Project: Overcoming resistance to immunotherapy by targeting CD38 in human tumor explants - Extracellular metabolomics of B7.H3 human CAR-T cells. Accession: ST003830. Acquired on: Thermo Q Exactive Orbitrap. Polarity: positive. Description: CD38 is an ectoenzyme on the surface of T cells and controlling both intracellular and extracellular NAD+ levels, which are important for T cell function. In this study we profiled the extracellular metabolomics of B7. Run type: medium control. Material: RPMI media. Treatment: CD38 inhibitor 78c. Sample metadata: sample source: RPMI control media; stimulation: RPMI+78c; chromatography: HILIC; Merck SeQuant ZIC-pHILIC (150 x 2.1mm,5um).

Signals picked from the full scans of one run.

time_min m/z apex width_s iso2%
18.09 540.795 7.5e5 10 -
18.09 646.759 7.3e5 10 -
18.09 708.759 6.6e5 12 -
18.09 558.831 5.6e5 12 -
18.09 602.795 5.4e5 13 -
18.09 664.795 5.3e5 15 -
18.09 240.886 5.2e5 10 -
18.09 624.750 5.1e5 12 -
18.09 702.751 5.0e5 13 -
18.09 580.813 4.7e5 10 -
18.09 452.816 4.7e5 9 -
18.09 662.733 4.3e5 10 -
18.09 836.704 4.2e5 8 -
18.09 346.850 3.8e5 9 -
18.09 640.724 3.6e5 9 -
18.09 156.077 3.6e5 12 -
18.09 748.776 3.5e5 12 -
18.09 746.716 3.4e5 9 -
18.12 124.087 1.5e6 5 -
18.12 534.761 7.0e5 12 -
18.14 388.804 3.2e6 15 -
18.14 268.864 2.4e6 10 -
18.14 428.797 2.1e6 14 -
18.14 494.769 1.8e6 9 23
18.14 374.828 1.0e6 10 -
18.14 450.805 8.6e5 9 -
18.14 144.923 7.6e5 6 -
18.14 600.733 7.4e5 9 -
18.14 472.787 6.9e5 10 -
18.14 328.866 6.3e5 8 -
18.14 390.802 6.2e5 15 -
18.14 430.795 5.4e5 7 -
18.14 412.848 5.2e5 10 -
18.14 574.805 4.7e5 14 -
18.14 534.787 4.5e5 9 -
18.14 556.769 4.4e5 13 -
18.14 512.805 4.1e5 15 -
18.14 616.706 3.9e5 16 -
18.14 640.750 3.8e5 9 -
18.14 202.180 3.7e5 16 -
18.14 578.751 3.6e5 9 -
18.14 244.884 3.6e5 10 -
18.14 618.769 3.4e5 10 -
18.16 216.868 1.6e6 6 -
18.16 202.892 1.0e6 9 -
18.16 366.822 9.4e5 8 -
18.16 284.876 7.3e5 10 -
18.16 172.133 6.9e5 14 -
18.16 550.735 4.0e5 14 -
18.18 83.060 3.5e6 6 -
18.18 128.071 3.0e6 6 -
18.18 79.990 1.1e6 6 -
18.18 81.045 4.7e5 6 -
18.18 74.060 4.7e5 13 -
18.18 106.972 4.0e5 10 -
18.26 165.087 2.8e6 13 -
18.26 582.273 2.4e6 13 -
18.26 216.868 1.9e6 9 -
18.26 298.813 1.9e6 9 -
18.26 338.806 1.6e6 8 -
18.26 404.778 9.0e5 16 -
18.26 510.743 8.9e5 16 -
18.26 444.771 8.2e5 10 -
18.26 324.830 8.1e5 7 -
18.26 300.812 5.8e5 9 -
18.26 382.796 5.0e5 8 -
18.26 218.866 4.6e5 8 -
18.26 340.804 4.3e5 8 -
18.26 466.779 3.7e5 14 -
18.26 488.761 3.4e5 12 -
18.26 526.717 3.3e5 19 -
18.26 354.780 3.3e5 11 -
18.28 96.928 8.7e5 11 -
18.34 250.051 2.7e6 13 8
18.34 210.089 4.9e5 13 -
18.34 348.662 3.4e5 12 -
18.40 194.118 3.7e5 12 -
18.44 168.946 2.7e6 5 -
18.44 83.060 2.1e6 13 -
18.44 234.918 1.8e6 5 -
18.44 274.910 1.1e6 5 -
18.44 340.882 3.5e5 5 -
18.49 194.117 3.3e5 6 -
18.57 360.170 1.3e6 19 -
18.57 526.236 4.9e5 20 -
18.69 130.159 2.4e6 20 -
18.69 380.875 1.0e6 5 -
18.69 114.091 1.0e6 20 -
18.69 446.847 6.9e5 5 -
18.69 396.849 6.7e5 14 -
18.69 202.180 6.5e5 19 -
18.69 125.071 5.5e5 20 -
18.69 544.247 5.1e5 20 -
18.69 486.839 4.7e5 5 -
18.69 144.982 3.9e5 19 -
18.69 462.821 3.9e5 14 -
18.69 149.071 3.2e5 20 -
18.73 263.146 3.4e6 62 -
18.75 124.087 3.2e6 4 -
18.75 98.071 1.4e6 5 -
